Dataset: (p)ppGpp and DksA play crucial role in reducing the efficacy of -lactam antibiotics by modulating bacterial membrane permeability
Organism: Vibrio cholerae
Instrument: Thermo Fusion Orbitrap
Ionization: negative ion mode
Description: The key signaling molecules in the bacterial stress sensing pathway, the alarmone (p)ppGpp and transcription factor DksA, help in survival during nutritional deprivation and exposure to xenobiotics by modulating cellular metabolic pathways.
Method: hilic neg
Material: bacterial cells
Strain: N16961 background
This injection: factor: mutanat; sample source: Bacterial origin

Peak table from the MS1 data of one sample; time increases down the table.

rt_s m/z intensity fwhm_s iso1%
1056 134.0471 3.4e4 49 -
1056 202.0288 4.7e3 96 -
1058 426.8777 4.8e3 138 -
1060 116.9723 5.0e4 16 -
1062 115.0399 4.1e4 18 -
1062 534.8481 4.8e3 25 -
1063 386.8648 1.0e4 624 -
1063 394.8784 9.8e3 651 -
1063 143.0210 5.0e3 67 -
1063 670.8378 4.8e3 231 -
1065 324.9821 4.9e3 58 -
1067 148.0614 7.7e3 163 -
1067 120.9276 5.0e3 260 -
1070 103.0035 7.8e3 165 -
1072 115.0399 4.1e4 14 -
1072 134.0471 3.4e4 16 -
1074 127.0011 3.4e4 80 -
1074 176.9359 5.0e3 149 -
1074 126.0191 4.7e3 25 -
1076 238.8010 5.0e3 60 -
1076 221.1503 4.9e3 242 -
1079 176.9810 5.6e3 57 -
1079 624.7462 5.2e3 37 -
1079 111.0086 4.7e3 112 -
1085 115.0399 3.9e4 11 10
1086 84.0089 2.0e4 55 -
1086 72.9929 1.5e4 101 -
1086 88.0038 7.5e3 193 -
1086 173.1182 6.4e3 122 -
1086 428.8568 4.7e3 73 -
1088 98.0246 4.7e4 119 -
1088 220.1469 2.9e4 246 -
1088 83.0249 2.8e4 50 -
1088 153.0304 5.6e3 182 -
1088 187.1340 4.7e3 21 -
1090 141.0304 5.4e3 231 -
1092 123.0086 6.1e3 437 -
1092 346.9284 5.2e3 28 -
1092 173.0818 5.1e3 284 -
1092 132.0300 4.9e3 126 -
1093 143.0712 3.9e4 21 -
1093 85.0041 9.1e3 65 -
1095 145.0869 1.3e4 309 -
1095 526.7689 6.1e3 21 -
1097 171.0661 6.9e3 117 -
1101 127.0011 2.9e4 11 -
1102 218.0065 9.6e3 346 -
1106 116.9723 5.0e4 9 -
1106 170.9021 5.5e3 88 -
1106 135.0310 5.2e3 28 -
1108 129.0556 4.0e4 21 -
1108 112.9991 7.0e3 76 -
1108 151.0512 6.5e3 237 -
1111 127.0011 2.8e4 7 -
1113 272.8381 5.0e3 25 -
1115 134.0471 3.5e4 50 -
1117 171.1026 4.6e4 25 -
1117 127.0399 6.9e3 87 -
1118 169.0869 6.8e3 34 -
1120 129.0556 4.0e4 12 -
1120 296.9189 4.7e3 44 -
1122 228.0082 6.6e3 98 -
1124 157.0505 4.9e3 173 -
1125 102.9566 4.7e3 106 -
1127 87.0086 1.8e4 656 -
1127 116.0351 1.8e4 422 -
1127 330.8982 5.5e3 83 -
1129 143.0712 4.6e4 103 -
1129 129.0556 4.3e4 67 -
1129 115.0399 4.3e4 60 -
1129 157.0869 3.9e4 174 -
1131 127.0011 3.3e4 27 -
1131 185.1183 1.6e4 752 -
1131 128.9594 5.2e3 87 -
1133 387.2756 4.9e3 59 -
1133 352.9193 4.7e3 43 -
1134 314.9803 1.1e4 405 -
1134 172.1059 5.3e3 223 -
1134 135.0310 5.1e3 32 -
1136 117.0192 1.9e4 391 -
1136 338.8935 7.4e3 195 -
1136 291.0276 6.9e3 142 -
1136 378.8647 5.9e3 85 -
1140 99.0449 5.0e3 71 -
1140 227.1653 4.7e3 52 -
1141 105.0192 3.4e4 48 -
1141 184.9943 6.0e3 83 -
1145 240.9164 9.2e3 404 -
1147 310.9345 2.7e4 649 -
1147 155.0461 5.7e3 69 -
1148 352.9451 9.6e3 353 -
1148 362.9381 8.9e3 80 -
1150 114.0195 1.7e4 357 -
1150 74.0245 1.4e4 66 -
1150 99.0198 6.1e3 37 -
1150 140.0352 5.2e3 48 -
1150 147.0298 5.1e3 23 -
1156 134.0471 3.4e4 18 -
1156 178.8429 9.9e3 92 -
1157 254.9680 1.9e4 759 -
1157 124.0402 1.5e4 474 -
1159 115.0399 4.2e4 9 -
1159 134.8945 3.3e4 30 -
1159 160.9113 2.9e4 51 -
1159 142.0508 8.4e3 80 -
1159 460.9153 7.4e3 57 -
1159 169.8746 7.2e3 74 -
1159 232.9792 6.5e3 98 -
1159 558.8924 5.8e3 50 -
1159 396.8579 5.3e3 41 -
1159 135.0311 5.1e3 32 -
1159 156.0665 4.8e3 43 -
1161 158.9117 3.1e4 78 -
1161 87.0198 7.6e3 83 -
1161 154.9472 7.1e3 53 -
1161 86.0245 6.9e3 94 -
1161 134.9444 6.8e3 32 -
1163 264.9610 1.6e4 214 -
1163 137.0355 1.3e4 736 -
1163 168.9805 1.3e4 71 -
1163 215.0329 4.9e3 82 -
1164 309.1746 1.4e4 9 -
1164 113.0355 1.1e4 34 -
1164 229.0018 8.1e3 64 -
1164 212.9893 8.1e3 115 -
1164 353.2007 7.9e3 9 -
1164 395.1302 7.8e3 9 -
1164 421.2267 7.2e3 11 -
1164 180.0877 6.7e3 106 -
1164 295.2280 4.8e3 19 -
1166 293.1795 4.1e4 7 -
1166 297.2437 2.4e4 14 -
1166 409.1459 1.6e4 9 -
1166 125.0355 1.5e4 48 -
1166 228.0045 1.3e4 198 -
1166 129.0304 5.1e3 189 -
1166 114.9360 4.9e3 44 -
1168 241.2174 3.4e4 11 22
1168 224.1657 2.5e4 85 -
1168 423.1617 1.5e4 7 -
1168 267.2331 1.5e4 11 -
1168 271.2281 1.1e4 11 -
1168 337.2056 1.1e4 7 -
1168 299.2594 9.0e3 12 -
1168 157.0518 7.1e3 19 -
1168 178.0621 4.9e3 66 -
1168 72.0089 4.8e3 43 -
1170 269.2488 4.5e4 11 20
1170 83.0249 4.4e4 50 -
1170 97.0406 1.4e4 39 -
1170 136.0515 1.0e4 20 -
1170 156.0012 9.2e3 94 -
1170 107.0249 7.7e3 37 -
1170 202.9604 7.0e3 83 -
1170 309.2801 5.3e3 9 -
1170 221.9707 4.8e3 28 -
1172 222.9681 1.5e4 200 -
1172 221.1548 1.0e4 12 -
1172 123.0562 9.3e3 41 -
1172 120.0565 8.0e3 60 -
1172 330.1658 7.8e3 12 -
1172 136.9910 7.0e3 207 -
1172 295.2645 6.6e3 7 -
1173 234.1501 3.4e4 9 -
1173 352.2132 3.1e4 14 28
1173 109.0406 3.1e4 39 -
1173 95.0249 1.2e4 131 -
1173 132.0565 9.0e3 37 -
1173 122.0358 8.2e3 41 -
1173 148.0515 7.5e3 41 -
1175 328.1687 2.5e4 11 -
1175 91.0300 2.3e4 67 -
1175 169.8771 2.0e4 780 -
1175 172.0628 1.2e4 19 -
1175 118.0409 1.2e4 48 -
1175 311.2959 1.2e4 16 -
1175 244.9612 9.9e3 87 -
1175 436.8706 8.7e3 53 -
1175 130.0409 8.6e3 57 -
1175 337.3114 8.4e3 12 -
1175 148.0259 7.1e3 41 -
1175 235.1215 6.9e3 16 -
1175 82.0296 6.3e3 46 -
1175 297.2801 5.1e3 9 -
1175 152.0464 4.8e3 50 -
1177 467.2441 1.7e4 9 -
1177 167.9832 1.5e4 239 -
1177 157.0518 1.3e4 11 -
1177 164.0716 1.1e4 53 -
1177 92.0252 1.0e4 119 -
1177 108.0201 8.2e3 30 -
1177 78.9187 6.2e3 184 -
1177 132.9000 5.9e3 28 -
1177 144.0566 5.8e3 30 -
1179 172.9578 3.2e4 380 -
1179 171.0676 9.7e3 27 -
1179 206.1551 9.0e3 7 -
1179 144.0453 5.8e3 30 -
1179 94.0296 4.7e3 126 -
1180 406.9495 1.1e4 19 -
1180 344.9313 7.9e3 16 -
1180 194.9058 7.1e3 74 -
1180 420.9652 6.9e3 14 -
1180 125.8989 6.6e3 58 -
1180 404.9525 5.7e3 7 -
1180 422.9613 5.6e3 25 -
1180 414.8505 5.5e3 76 -
1180 534.8480 5.4e3 89 -
1180 139.0512 4.8e3 57 -
1180 384.8835 4.7e3 11 -
1182 125.9001 9.4e3 37 -
1182 442.9075 7.3e3 9 -
1182 134.0358 6.6e3 43 -
1182 114.9360 6.5e3 23 -
1182 460.7973 6.1e3 184 -
1182 378.8923 6.0e3 25 -
1182 387.2755 5.8e3 105 -
1182 124.0514 5.8e3 41 -
1182 394.9050 5.0e3 28 -
1182 396.9022 4.7e3 16 -
1184 106.0409 3.3e4 37 -
1184 123.9019 1.9e4 43 -
1184 167.8775 1.9e4 272 -
1184 414.3591 7.9e3 12 -
1184 230.9235 7.2e3 145 -
1184 157.0519 6.8e3 39 -
1184 151.0399 6.6e3 375 -
1184 624.7465 5.6e3 25 -
1184 416.8478 5.4e3 19 -
1186 158.9700 3.7e4 23 -
1186 459.3272 1.5e4 16 43
1186 409.3115 7.2e3 20 -
1187 432.8154 9.2e3 74 -
1187 519.3484 7.8e3 18 -
1189 448.8468 9.2e3 74 -
1189 164.0208 7.4e3 67 -
1189 298.8806 5.4e3 62 -
1189 105.0456 4.7e3 30 -
1191 588.7514 5.6e3 71 -
1191 640.7198 5.1e3 69 -
1193 196.9943 1.4e4 82 -
1193 426.8005 5.9e3 89 -
1193 514.8186 5.6e3 25 -
1195 492.7717 6.0e3 53 -
1196 466.8129 1.6e4 729 -
1196 506.8053 7.2e3 110 -
1196 502.7245 5.3e3 19 -
1196 354.8411 5.2e3 55 -
1196 108.0213 5.0e3 39 -
1196 530.7925 5.0e3 53 -
1198 236.9186 1.8e4 92 -
1198 254.8907 8.2e3 57 -
1198 470.7897 6.0e3 39 -
1200 524.7716 7.0e3 73 -
1200 384.8835 5.5e3 7 -
1200 326.1108 5.2e3 94 -
1200 238.9108 4.9e3 44 -
1202 490.7741 7.6e3 67 -
1202 566.7695 6.0e3 66 -
1202 130.0508 5.7e3 27 -
1202 394.7945 5.4e3 85 -
1203 310.8513 1.6e4 96 -
1203 526.7689 7.0e3 113 -
1203 241.1810 4.7e3 20 -
1205 296.8825 2.0e4 87 -
1205 238.8594 1.1e4 67 -
1205 80.9166 6.4e3 92 -
1205 542.7250 5.5e3 67 -
1207 270.8588 4.3e4 782 -
1207 252.8926 3.5e4 80 -
1207 272.8562 2.0e4 138 -
1207 424.8023 1.3e4 85 -
1207 396.8388 7.2e3 58 -
1207 582.6779 6.3e3 39 -
1207 514.8184 5.3e3 16 -
1209 436.7526 8.5e3 124 -
1209 336.8366 7.1e3 74 -
1209 352.8677 6.3e3 128 -
1209 664.6812 4.9e3 16 -
1212 468.7922 7.0e3 101 -
1214 326.8252 2.3e4 96 -
1214 408.8283 9.8e3 82 -
1214 160.9681 5.5e3 64 -
1214 550.7954 4.7e3 25 -
1216 108.0214 5.7e3 39 -
1216 484.7582 5.7e3 25 -
1216 370.9913 5.2e3 21 -
1218 360.3122 4.9e4 9 22
1218 136.8916 2.5e4 117 -
1218 350.8697 1.6e4 71 -
1218 328.8228 1.4e4 97 -
1218 542.7430 8.5e3 51 -
1218 540.7455 8.3e3 64 -
1218 392.7971 8.1e3 97 -
1218 346.2965 8.0e3 7 -
1218 410.8263 7.0e3 37 -
1218 118.9181 6.4e3 112 -
1218 306.7754 5.1e3 92 -
1219 158.9700 5.2e4 83 -
1219 160.9493 2.1e4 90 -
1219 362.8201 9.9e3 96 -
1219 428.7916 9.0e3 87 -
1219 135.8946 8.5e3 108 -
1219 516.7009 7.6e3 34 -
1219 134.9443 6.7e3 35 -
1219 482.7035 6.7e3 94 -
1219 372.7943 5.9e3 82 -
1219 336.8177 5.4e3 44 -
1221 236.8612 4.3e4 76 -
1221 116.9594 1.6e4 87 -
1221 498.7349 7.1e3 80 -
1221 444.8232 6.1e3 172 -
1221 416.8413 6.0e3 64 -
1221 298.8617 5.4e3 78 -
1221 638.7227 5.1e3 16 -
1223 114.9801 4.9e4 87 -
1223 506.7479 9.2e3 74 -
1223 426.7938 8.4e3 99 -
1223 508.7456 7.5e3 94 -
1223 180.8400 7.2e3 85 -
1223 564.7068 6.9e3 94 -
1225 442.7684 1.9e4 83 -
1225 294.8199 7.3e3 90 -
1225 566.7042 6.6e3 53 -
1225 386.7239 6.4e3 85 -
1225 468.7270 6.0e3 82 -
1225 446.7635 5.8e3 103 -
1226 334.8384 2.1e4 82 -
1226 318.8644 1.0e4 71 -
1226 372.8126 1.0e4 67 -
1226 386.7814 8.2e3 80 -
1226 306.8535 5.0e3 69 -
1228 444.7659 1.4e4 122 -
1228 220.8873 1.3e4 82 -
1228 262.8456 1.2e4 149 -
1228 604.7252 7.6e3 57 -
1228 482.7609 6.8e3 87 -
1228 446.7451 5.2e3 58 -
1230 272.8381 2.1e4 85 -
1230 370.8150 1.7e4 94 -
1230 312.8488 7.4e3 94 -
1230 418.7814 5.4e3 51 -
1230 470.7898 5.1e3 28 -
1232 310.7939 1.8e4 74 -
1232 212.8741 1.8e4 92 -
1232 161.9445 1.6e4 115 -
1232 408.7710 1.3e4 85 -
1232 410.7687 8.3e3 90 -
1232 288.8041 8.1e3 89 -
1234 228.8481 3.3e4 97 -
1234 169.8768 1.1e4 9 -
1234 312.7915 8.9e3 83 -
1234 458.7998 7.5e3 73 -
1234 406.7446 6.8e3 76 -
1235 129.0919 2.5e4 73 -
1235 346.7887 2.5e4 124 -
1235 90.9357 1.9e4 119 -
1235 384.7265 8.8e3 46 -
1235 556.6360 5.1e3 16 -
1235 136.9414 5.0e3 96 -
1237 157.1233 4.1e4 85 -
1237 94.9804 2.0e4 140 -
1237 230.8403 1.9e4 112 -
1237 136.9225 1.2e4 103 -
1237 466.7295 7.7e3 66 -
1237 130.0508 5.2e3 18 -
1239 328.8174 1.5e4 103 -
1239 484.7010 7.7e3 71 -
1239 550.6205 6.9e3 11 -
1239 574.6637 5.4e3 37 -
1241 384.7838 9.3e3 108 -
1241 274.8355 9.1e3 105 -
1241 616.6754 5.3e3 53 -
1241 394.9049 4.9e3 14 -
1242 134.9255 4.2e4 113 -
1242 286.8069 1.2e4 82 -
1242 402.7558 1.1e4 83 -
1242 348.7863 9.6e3 83 -
1242 320.8042 8.1e3 133 -
1242 143.9913 7.7e3 142 -
1242 520.6957 7.2e3 43 -
1242 444.7477 6.1e3 106 -
1242 458.7164 6.0e3 80 -
1242 100.9855 4.9e3 14 -
1244 330.8147 1.2e4 115 -
1244 400.7578 1.2e4 99 -
1244 544.7223 5.9e3 90 -
1244 196.9834 5.3e3 32 -
1246 117.9546 1.2e4 87 -
1246 348.7680 1.1e4 101 -
1248 344.7913 2.8e4 128 -
1248 169.8771 9.8e3 32 -
1248 212.9573 9.0e3 90 -
1248 520.6779 8.2e3 74 -
1248 500.7303 6.2e3 80 -
1248 580.6807 5.4e3 57 -
1250 230.8453 1.3e4 89 -
1250 376.7133 8.5e3 73 -
1250 558.6336 7.4e3 89 -
1250 460.7139 7.0e3 50 -
